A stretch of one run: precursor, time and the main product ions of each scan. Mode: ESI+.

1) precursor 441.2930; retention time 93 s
(115.0491,8)
(116.0702,10)
(117.9863,7)
(158.9654,21)
(160.0341,14)
(175.0331,18)
(200.1381,8)
(213.1234,54)
(226.9513,18)
(249.0614,100)
(250.0640,11)
(273.0826,12)
(279.1344,7)
(287.0446,19)
(305.0538,16)
(315.1561,21)
(330.1389,16)
(370.0978,11)
(370.1709,41)
(371.1753,12)
(373.1455,24)
(441.2961,67)

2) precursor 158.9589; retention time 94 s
(101.1152,4)
(103.0526,15)
(104.0493,7)
(105.0454,4)
(105.0693,8)
(106.0722,4)
(111.0558,4)
(115.0532,81)
(116.0537,11)
(117.0559,100)
(118.0583,4)
(130.0385,5)
(130.0648,84)
(131.0607,4)
(131.0747,5)
(132.0803,40)
(134.0939,5)
(140.0495,6)
(141.0630,6)
(142.0646,22)
(143.0739,10)
(157.0767,11)

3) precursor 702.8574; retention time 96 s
(116.0699,3)
(175.0338,4)
(188.0712,3)
(227.0793,14)
(249.0608,100)
(250.0640,13)
(250.1170,7)
(251.0659,2)
(268.0925,2)
(273.1190,5)
(297.0814,3)
(367.1613,4)
(370.1706,5)
(371.1758,2)
(385.1727,5)
(396.1119,3)
(423.1841,3)
(441.2940,3)
(442.2990,2)
(475.1362,6)
(499.1945,2)
(701.2025,4)

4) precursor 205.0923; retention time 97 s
(103.0533,3)
(105.0686,2)
(115.0534,35)
(116.0576,4)
(117.0565,26)
(118.0643,100)
(119.0675,8)
(128.0499,2)
(130.0645,19)
(131.0691,2)
(132.0802,23)
(133.0834,2)
(142.0647,20)
(143.0722,38)
(144.0798,29)
(145.0833,3)
(146.0595,67)
(147.0628,7)
(155.0603,3)
(159.0919,9)
(170.0602,10)
(188.0706,9)

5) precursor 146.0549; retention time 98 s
(95.0483,3)
(101.0367,3)
(103.0532,9)
(104.0494,7)
(105.0531,3)
(113.0293,2)
(115.0536,68)
(116.0535,4)
(117.0570,100)
(118.0643,93)
(119.0656,9)
(126.0458,2)
(127.0546,9)
(128.0496,9)
(129.0468,4)
(130.0431,3)
(141.0546,5)
(142.0638,11)
(142.8382,3)
(143.0721,44)
(143.0968,3)
(144.0798,56)

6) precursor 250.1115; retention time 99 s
(97.0750,4)
(102.1266,4)
(103.0528,13)
(104.0542,3)
(113.1052,3)
(116.0689,6)
(120.0797,100)
(121.0816,11)
(128.0703,4)
(130.0654,15)
(132.0435,8)
(134.0585,3)
(138.0497,3)
(139.0948,3)
(144.0815,3)
(151.0858,3)
(158.0594,14)
(159.0636,4)
(166.0871,9)
(175.0340,4)
(193.1340,17)
(201.1015,3)

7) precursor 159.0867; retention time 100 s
(95.0476,5)
(103.0533,14)
(104.0519,3)
(105.0687,10)
(115.0538,81)
(116.0497,20)
(117.0562,96)
(118.0602,7)
(127.0605,4)
(128.0479,5)
(129.0549,6)
(130.0641,100)
(131.0704,13)
(132.0800,67)
(133.0835,9)
(140.0504,11)
(141.0556,5)
(142.0652,31)
(143.0708,10)
(144.0659,3)
(144.0806,3)
(156.0685,3)

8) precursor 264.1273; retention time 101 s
(95.0581,3)
(96.0422,4)
(97.9677,3)
(98.0586,7)
(107.0480,100)
(108.0522,8)
(111.0538,4)
(113.0702,10)
(118.0633,5)
(119.0487,7)
(120.0502,6)
(129.1014,3)
(136.0751,34)
(137.0779,5)
(147.0424,4)
(154.0735,14)
(154.0904,3)
(155.0808,13)
(167.0801,5)
(188.1070,3)
(192.0904,3)
(195.0761,4)

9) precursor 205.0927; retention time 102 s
(103.0528,2)
(105.0684,2)
(115.0532,36)
(116.0574,4)
(117.0566,25)
(118.0642,100)
(119.0676,8)
(127.0533,2)
(130.0645,19)
(131.0694,2)
(132.0798,23)
(133.0833,2)
(142.0646,20)
(143.0721,37)
(144.0796,29)
(145.0829,4)
(146.0593,67)
(147.0628,6)
(155.0594,3)
(159.0916,9)
(170.0599,10)
(188.0708,10)

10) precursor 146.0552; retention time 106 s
(95.0453,8)
(100.9446,7)
(102.0431,7)
(103.0533,63)
(104.0481,24)
(105.0436,7)
(105.0697,7)
(107.0740,11)
(114.0485,6)
(115.0542,37)
(117.0556,57)
(118.0651,27)
(119.0673,11)
(121.0250,9)
(128.0486,16)
(128.0788,11)
(129.0433,15)
(131.0447,15)
(142.0627,9)
(143.0732,18)
(144.0793,26)
(146.0588,100)

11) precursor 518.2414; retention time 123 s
(105.0644,9)
(116.0698,17)
(136.0748,13)
(155.0808,6)
(197.1285,4)
(200.0561,6)
(203.0671,7)
(215.1396,10)
(235.1081,4)
(258.1089,4)
(261.1234,100)
(262.1266,13)
(268.0943,5)
(276.1203,4)
(281.1127,8)
(286.1039,30)
(304.1138,15)
(357.1777,8)
(375.1875,9)
(385.1707,19)
(403.1834,13)
(518.2403,5)

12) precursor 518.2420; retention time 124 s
(105.0645,9)
(107.0489,4)
(116.0697,16)
(120.0798,4)
(136.0749,11)
(155.0816,6)
(200.0555,5)
(203.0667,6)
(215.1394,12)
(233.1282,5)
(261.1235,100)
(262.1266,11)
(268.0930,5)
(281.1124,4)
(286.1036,33)
(287.1048,4)
(304.1138,16)
(357.1756,7)
(375.1878,12)
(385.1720,17)
(403.1821,14)
(518.2435,6)

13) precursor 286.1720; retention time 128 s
(95.0592,3)
(98.0588,5)
(98.0952,4)
(110.0707,11)
(113.0333,4)
(116.0695,100)
(117.0727,7)
(120.0809,3)
(125.0709,3)
(129.1023,7)
(141.1001,6)
(143.1171,13)
(146.0598,4)
(171.1130,3)
(173.0916,21)
(174.0931,3)
(187.1075,7)
(192.0918,5)
(193.0959,7)
(194.0990,4)
(221.0911,8)
(222.0958,3)

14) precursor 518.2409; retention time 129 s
(105.0647,7)
(107.0477,7)
(116.0697,15)
(136.0752,17)
(155.0809,5)
(203.0669,5)
(215.1385,7)
(217.0818,3)
(233.1284,5)
(258.1088,3)
(259.1082,3)
(261.1235,100)
(262.1263,16)
(268.0923,3)
(286.1035,23)
(304.1143,12)
(357.1777,4)
(375.1871,7)
(385.1719,14)
(386.1747,3)
(403.1826,11)
(518.2445,3)

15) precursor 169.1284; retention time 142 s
(95.0577,8)
(98.0675,8)
(105.0603,7)
(107.0608,13)
(108.0679,19)
(109.0854,11)
(111.9844,33)
(121.0748,100)
(122.0582,6)
(122.0823,30)
(123.0900,14)
(124.1117,7)
(125.1111,6)
(128.0473,12)
(132.0452,13)
(144.0828,7)
(147.0942,6)
(149.0682,9)
(149.1060,7)
(153.9960,11)
(163.1105,7)
(167.0818,11)

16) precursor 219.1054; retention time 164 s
(103.0532,3)
(110.0965,1)
(115.0539,4)
(117.0691,6)
(118.0651,2)
(127.0532,2)
(130.0637,7)
(131.0700,2)
(134.9567,5)
(143.0731,13)
(144.0800,100)
(145.0829,12)
(146.0587,2)
(155.0603,4)
(156.0639,2)
(157.0815,1)
(165.0691,1)
(170.0613,1)
(189.0708,3)
(190.0745,2)
(191.0852,12)
(192.0915,5)

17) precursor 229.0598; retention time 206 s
(98.0586,5)
(106.0624,4)
(108.0429,38)
(112.0207,6)
(125.0702,54)
(126.0732,4)
(130.0644,11)
(138.0371,4)
(139.0447,4)
(140.0527,6)
(143.0723,12)
(144.0789,5)
(153.1014,7)
(158.0271,57)
(158.0959,19)
(168.0811,7)
(181.0966,20)
(183.0573,5)
(186.0590,10)
(212.0378,100)
(213.0396,10)
(214.0365,4)

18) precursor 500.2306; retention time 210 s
(104.0517,8)
(116.0695,72)
(185.0558,36)
(195.0396,4)
(195.0769,6)
(213.1228,4)
(215.1394,17)
(237.0991,4)
(240.0976,28)
(242.0774,6)
(254.1261,4)
(258.1087,23)
(268.0926,100)
(269.0949,10)
(286.1033,60)
(287.1065,10)
(339.1659,17)
(357.1761,8)
(367.1622,47)
(368.1646,9)
(385.1722,22)
(500.2291,22)

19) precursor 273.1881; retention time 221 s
(95.0604,3)
(97.0752,3)
(98.0589,7)
(100.0202,7)
(103.0531,11)
(110.0705,6)
(112.0854,7)
(114.1017,5)
(115.0861,4)
(116.0701,15)
(118.0644,3)
(120.0800,100)
(121.0823,6)
(130.0644,5)
(130.0958,4)
(146.0600,4)
(158.0928,10)
(175.1176,8)
(186.0913,4)
(188.0692,4)
(214.1432,7)
(231.1117,4)

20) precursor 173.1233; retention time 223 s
(101.0407,22)
(104.0484,22)
(105.0464,20)
(106.9989,39)
(110.0942,18)
(111.0363,18)
(111.0900,19)
(115.0552,24)
(116.0049,30)
(117.0588,40)
(118.0644,68)
(126.0193,21)
(127.0547,20)
(128.0492,58)
(129.0455,34)
(129.0687,42)
(132.0421,100)
(143.0135,37)
(143.0715,28)
(144.0898,29)
(145.0783,27)
(147.0927,21)

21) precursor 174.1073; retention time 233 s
(95.0362,11)
(97.9937,11)
(101.0013,18)
(103.0521,32)
(105.0453,22)
(107.0587,15)
(111.0899,14)
(115.0521,22)
(116.0557,17)
(117.0571,31)
(118.0654,25)
(128.0494,40)
(128.1064,100)
(129.0437,12)
(130.0394,15)
(130.0650,59)
(132.0461,33)
(132.1015,66)
(146.0585,25)
(148.1102,23)
(155.0595,20)
(170.0793,20)

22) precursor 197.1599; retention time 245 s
(98.0591,38)
(107.0470,19)
(107.0603,13)
(118.0634,11)
(119.0711,10)
(120.0795,11)
(121.0745,40)
(122.0826,31)
(123.0907,49)
(124.0751,15)
(124.1105,17)
(128.0625,12)
(129.0681,14)
(135.0452,12)
(135.0902,18)
(136.0981,17)
(141.1368,9)
(149.1067,100)
(150.1101,13)
(154.0735,31)
(169.1355,11)
(182.0836,18)

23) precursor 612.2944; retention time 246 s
(102.0549,2)
(116.0700,12)
(129.1010,3)
(201.1236,3)
(204.0877,2)
(213.1234,100)
(214.1272,13)
(229.1168,4)
(247.1292,2)
(263.1415,2)
(284.1611,3)
(312.1938,3)
(401.2393,2)
(440.2484,7)
(441.2363,9)
(441.3032,3)
(442.2297,3)
(443.2505,2)
(455.2121,3)
(609.2878,3)
(610.2812,4)
(612.2993,12)

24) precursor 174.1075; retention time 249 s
(95.0586,8)
(96.0251,8)
(100.0038,10)
(101.0008,19)
(101.0360,8)
(101.9846,7)
(103.0522,14)
(107.0594,7)
(117.0568,22)
(118.0624,10)
(120.0371,8)
(125.0674,7)
(128.0485,32)
(128.1050,25)
(129.0453,12)
(129.0698,17)
(130.0645,13)
(132.0429,29)
(132.1002,100)
(135.0877,8)
(146.0587,11)
(149.1058,14)

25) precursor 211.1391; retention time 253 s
(96.0431,5)
(98.0588,66)
(110.0589,4)
(112.0255,5)
(113.0704,5)
(114.0904,30)
(124.1114,3)
(125.0708,4)
(126.0782,5)
(127.0855,6)
(137.0706,5)
(138.1270,45)
(139.1308,5)
(153.0650,16)
(153.1379,5)
(154.0730,100)
(155.0783,10)
(155.1535,20)
(166.1224,5)
(183.1489,31)
(184.1526,5)
(194.1176,3)

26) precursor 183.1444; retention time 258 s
(114.0453,2)
(115.0534,100)
(116.0559,10)
(128.0607,1)
(129.0691,3)
(140.0488,6)
(141.0567,5)
(142.0646,11)
(143.0686,2)
(154.0641,3)
(155.0714,2)
(156.0797,2)
(166.0633,1)
(167.0623,2)
(168.0681,14)
(169.0700,2)
(181.0764,3)

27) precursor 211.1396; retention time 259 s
(95.0723,2)
(96.0789,3)
(98.0589,28)
(110.0596,9)
(112.0262,2)
(114.0905,100)
(115.0934,8)
(126.0774,4)
(127.0857,12)
(137.0706,4)
(138.1271,52)
(139.0857,8)
(139.1306,5)
(153.0656,8)
(154.0733,43)
(155.0773,4)
(155.1536,7)
(166.1223,13)
(167.0606,5)
(183.1493,28)
(184.1522,3)
(194.1176,8)

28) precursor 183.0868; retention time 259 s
(114.0460,2)
(115.0534,100)
(116.0561,9)
(117.0569,1)
(128.0605,1)
(129.0687,3)
(140.0489,5)
(141.0563,5)
(142.0643,12)
(143.0696,1)
(154.0650,3)
(155.0687,1)
(156.0797,2)
(167.0607,4)
(168.0682,16)
(169.0714,2)
(181.0759,4)

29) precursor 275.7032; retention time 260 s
(95.0595,5)
(112.0862,20)
(114.0904,100)
(115.0939,7)
(116.0700,2)
(120.0806,3)
(122.0705,2)
(142.0857,63)
(143.0884,4)
(185.1646,9)
(196.1328,2)
(213.1599,25)
(214.1230,2)
(214.1627,4)
(220.0886,3)
(220.1442,2)
(225.1710,13)
(226.1747,2)
(227.1764,1)
(229.1331,2)
(231.1488,4)
(259.1432,5)

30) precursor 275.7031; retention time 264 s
(95.0591,5)
(112.0860,17)
(114.0904,100)
(115.0944,6)
(116.0689,3)
(129.1015,2)
(130.0639,2)
(131.1285,2)
(136.0746,4)
(142.0855,67)
(143.0883,5)
(171.1488,5)
(185.1650,8)
(192.0938,2)
(199.1447,2)
(213.1595,28)
(214.1628,4)
(220.0874,5)
(225.1708,12)
(227.1835,4)
(229.1340,3)
(244.2131,13)

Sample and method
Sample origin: Photorhabdus or Xenorhabdus
Instrument: impact
Preparation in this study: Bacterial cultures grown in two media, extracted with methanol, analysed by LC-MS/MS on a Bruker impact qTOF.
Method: Bruker impact qTOF LC-MS/MS
Material: bacterial culture extract
Extract: methanol
Title: PhotoXeno Thai screen
